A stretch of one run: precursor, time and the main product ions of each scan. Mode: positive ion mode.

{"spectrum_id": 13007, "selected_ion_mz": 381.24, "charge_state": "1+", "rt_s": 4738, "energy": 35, "peak_list": {"363.31": 100,"293.29": 6,"323.18": 5,"364.46": 5,"290.76": 4}}

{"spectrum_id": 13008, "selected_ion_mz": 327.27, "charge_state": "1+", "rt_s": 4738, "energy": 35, "peak_list": {"310.17": 100,"282.24": 14,"311.15": 8,"214.07": 7,"228.14": 6,"250.29": 5,"292.23": 5,"129.98": 5,"249.31": 4,"128.84": 4,"212.99": 4}}

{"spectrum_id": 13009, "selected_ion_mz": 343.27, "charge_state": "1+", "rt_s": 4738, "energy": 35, "peak_list": {"326.25": 100,"308.44": 3}}

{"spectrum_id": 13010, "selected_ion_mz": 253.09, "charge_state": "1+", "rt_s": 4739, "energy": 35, "peak_list": {"150.80": 100,"152.06": 90,"236.10": 62,"239.02": 32,"225.95": 30,"218.10": 18,"198.02": 17,"194.16": 14,"212.21": 14,"176.07": 13,"245.10": 13,"253.13": 10,"152.93": 9,"217.33": 9,"210.08": 8,"219.25": 7,"129.96": 7,"200.03": 7}}

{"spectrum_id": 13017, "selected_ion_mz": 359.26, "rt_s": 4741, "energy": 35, "peak_list": {"341.40": 100,"340.75": 18,"251.24": 18,"323.34": 5,"265.26": 5,"211.08": 5,"247.38": 4,"255.22": 4,"313.07": 3}}

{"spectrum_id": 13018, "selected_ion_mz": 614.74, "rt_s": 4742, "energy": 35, "peak_list": {"596.29": 100,"569.72": 60,"468.32": 55,"529.59": 51,"555.12": 44,"578.91": 44,"572.42": 43,"527.03": 42,"575.90": 39,"369.17": 35,"560.49": 34,"532.44": 34,"597.23": 34,"479.36": 30,"594.77": 29,"566.54": 26,"499.84": 24,"271.37": 23}}

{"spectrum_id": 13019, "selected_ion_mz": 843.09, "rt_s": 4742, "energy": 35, "peak_list": {"806.67": 100,"411.73": 80,"811.58": 74,"796.23": 72,"792.69": 72,"577.05": 52,"808.46": 52,"708.56": 52,"782.90": 51,"442.53": 47,"429.30": 47,"638.55": 45,"796.90": 40,"825.35": 30,"253.14": 27,"783.77": 25,"824.71": 25,"803.54": 21}}

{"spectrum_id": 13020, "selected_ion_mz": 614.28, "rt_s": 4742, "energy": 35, "peak_list": {"596.45": 100,"555.27": 22,"341.25": 19,"371.24": 17,"464.65": 16,"299.03": 14,"581.96": 14,"484.21": 13,"410.51": 13,"411.75": 11,"556.42": 11,"578.20": 11,"455.36": 11,"583.07": 11,"487.04": 10,"561.37": 10,"597.20": 10,"514.06": 9}}

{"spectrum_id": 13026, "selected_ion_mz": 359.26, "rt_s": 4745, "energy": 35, "peak_list": {"341.39": 100,"340.73": 23,"323.21": 9,"251.25": 9,"247.26": 6,"271.09": 5,"313.16": 4,"120.89": 4,"327.37": 4,"135.11": 3}}

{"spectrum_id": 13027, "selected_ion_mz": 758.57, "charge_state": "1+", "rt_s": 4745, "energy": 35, "peak_list": {"740.14": 100,"686.69": 67,"758.95": 61,"722.68": 57,"352.27": 54,"266.01": 48,"640.45": 48,"715.49": 47,"680.22": 46,"250.28": 37,"599.55": 36,"453.22": 32,"481.94": 30,"707.78": 29,"721.72": 28,"737.99": 27,"432.24": 24,"608.99": 22}}

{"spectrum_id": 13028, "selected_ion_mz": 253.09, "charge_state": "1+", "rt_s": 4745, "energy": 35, "peak_list": {"151.96": 100,"150.92": 92,"236.04": 61,"238.87": 46,"226.22": 35,"212.89": 17,"168.04": 14,"218.08": 13,"207.97": 13,"206.08": 13,"162.09": 12,"237.27": 11,"210.15": 9,"198.16": 9,"146.41": 8,"129.86": 8,"240.04": 7,"158.12": 7}}

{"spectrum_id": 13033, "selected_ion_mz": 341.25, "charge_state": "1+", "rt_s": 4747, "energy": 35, "peak_list": {"325.23": 100,"307.29": 4}}

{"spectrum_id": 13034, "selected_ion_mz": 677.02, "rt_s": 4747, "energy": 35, "peak_list": {"515.57": 100,"557.54": 79,"617.85": 78,"603.09": 68,"631.16": 53,"381.07": 49,"589.47": 42,"432.41": 41,"635.30": 39,"653.98": 36,"455.03": 34,"649.71": 31,"641.13": 31,"413.37": 31,"403.26": 30,"349.08": 30,"603.74": 29,"527.20": 28}}

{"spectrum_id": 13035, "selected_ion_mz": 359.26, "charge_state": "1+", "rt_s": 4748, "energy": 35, "peak_list": {"341.45": 100,"340.64": 59,"251.15": 24,"323.34": 14,"265.29": 10,"121.05": 5,"102.03": 4,"211.05": 3,"314.36": 3}}

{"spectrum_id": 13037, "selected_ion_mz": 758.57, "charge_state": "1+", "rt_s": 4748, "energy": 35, "peak_list": {"740.20": 100,"502.51": 53,"438.45": 40,"642.33": 38,"705.08": 35,"597.25": 33,"678.64": 32,"476.95": 30,"741.53": 28,"691.64": 27,"576.10": 27,"371.57": 25,"638.21": 24,"622.22": 24,"256.13": 23,"514.34": 23,"712.17": 21,"696.49": 18}}

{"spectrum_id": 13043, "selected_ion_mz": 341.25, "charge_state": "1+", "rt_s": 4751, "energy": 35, "peak_list": {"325.21": 100,"307.23": 3}}

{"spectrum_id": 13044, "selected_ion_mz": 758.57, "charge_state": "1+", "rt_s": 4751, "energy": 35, "peak_list": {"340.97": 100,"735.38": 81,"738.87": 78,"673.34": 66,"378.54": 59,"571.64": 59,"741.23": 59,"740.16": 55,"408.41": 49,"653.27": 49,"428.99": 43,"492.27": 43,"440.75": 40,"711.83": 36,"727.19": 34,"700.24": 32,"443.79": 30,"659.64": 29}}

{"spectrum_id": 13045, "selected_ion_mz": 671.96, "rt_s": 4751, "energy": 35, "peak_list": {"653.72": 100,"539.28": 73,"652.89": 62,"615.55": 51,"551.47": 44,"654.90": 33,"553.32": 32,"366.38": 31,"351.42": 30,"365.30": 29,"657.23": 29,"509.14": 29,"617.87": 28,"668.80": 28,"325.44": 27,"542.28": 27,"583.16": 25,"401.37": 24}}

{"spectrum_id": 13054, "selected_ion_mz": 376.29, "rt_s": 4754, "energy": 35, "peak_list": {"358.22": 100,"341.23": 58,"359.13": 45,"340.20": 24,"327.34": 22,"304.98": 20,"335.16": 19,"347.28": 18,"225.24": 18,"264.24": 17,"302.11": 15,"256.29": 15,"332.54": 14,"366.87": 14,"224.09": 13,"246.25": 12,"119.09": 11,"215.74": 11}}

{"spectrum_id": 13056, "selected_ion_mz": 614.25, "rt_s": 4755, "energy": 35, "peak_list": {"596.43": 100,"595.48": 65,"553.02": 51,"553.83": 38,"370.86": 35,"604.80": 34,"543.51": 33,"597.25": 32,"271.23": 31,"481.46": 29,"594.44": 27,"569.55": 26,"572.30": 25,"555.36": 20,"295.11": 20,"550.57": 20,"484.09": 20,"440.31": 18}}

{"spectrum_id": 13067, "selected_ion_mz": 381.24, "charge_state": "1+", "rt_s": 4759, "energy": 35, "peak_list": {"363.26": 100,"291.27": 4,"335.15": 3}}

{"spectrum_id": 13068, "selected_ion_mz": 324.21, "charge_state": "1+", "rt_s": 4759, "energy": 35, "peak_list": {"268.15": 100}}

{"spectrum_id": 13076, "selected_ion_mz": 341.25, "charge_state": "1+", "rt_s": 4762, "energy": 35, "peak_list": {"323.28": 100,"247.28": 5,"135.06": 4}}

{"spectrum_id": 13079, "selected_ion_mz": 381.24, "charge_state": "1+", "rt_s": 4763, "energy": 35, "peak_list": {"363.23": 100,"323.13": 4}}

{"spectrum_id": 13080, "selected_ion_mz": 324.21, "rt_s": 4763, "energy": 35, "peak_list": {"268.13": 100}}

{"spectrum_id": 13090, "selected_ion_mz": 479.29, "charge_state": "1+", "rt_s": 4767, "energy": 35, "peak_list": {"461.26": 100,"338.39": 67,"460.32": 28,"337.28": 24,"421.39": 6,"375.33": 4,"419.43": 3}}

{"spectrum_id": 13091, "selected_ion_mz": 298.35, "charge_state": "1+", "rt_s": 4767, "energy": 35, "peak_list": {"280.20": 100,"298.39": 90,"268.27": 15,"280.94": 11,"263.28": 10,"262.32": 9,"289.12": 9,"244.13": 9,"256.63": 8,"208.87": 7,"270.44": 6,"254.24": 6,"234.26": 6,"242.13": 6,"135.93": 5,"95.97": 4,"176.39": 4,"282.00": 4}}

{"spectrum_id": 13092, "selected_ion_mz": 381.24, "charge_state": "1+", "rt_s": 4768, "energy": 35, "peak_list": {"363.33": 100,"323.28": 6,"364.43": 5,"321.28": 3,"290.76": 3}}

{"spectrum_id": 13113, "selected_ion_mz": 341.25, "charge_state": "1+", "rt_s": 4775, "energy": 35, "peak_list": {"325.23": 100,"307.17": 4}}

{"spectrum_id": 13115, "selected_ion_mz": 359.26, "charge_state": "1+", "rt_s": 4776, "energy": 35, "peak_list": {"340.56": 100,"341.38": 99,"251.31": 16,"323.22": 13,"265.26": 11,"106.03": 5,"247.26": 5,"268.88": 4,"210.92": 4,"271.11": 4}}

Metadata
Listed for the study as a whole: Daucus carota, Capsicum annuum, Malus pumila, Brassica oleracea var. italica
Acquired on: LTQ-FT (Thermo Fisher Scientific)
This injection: organism: Vitis sp.; isolate: KDRI2022_SE62_KP007; tissue: flesh of fruit
Title: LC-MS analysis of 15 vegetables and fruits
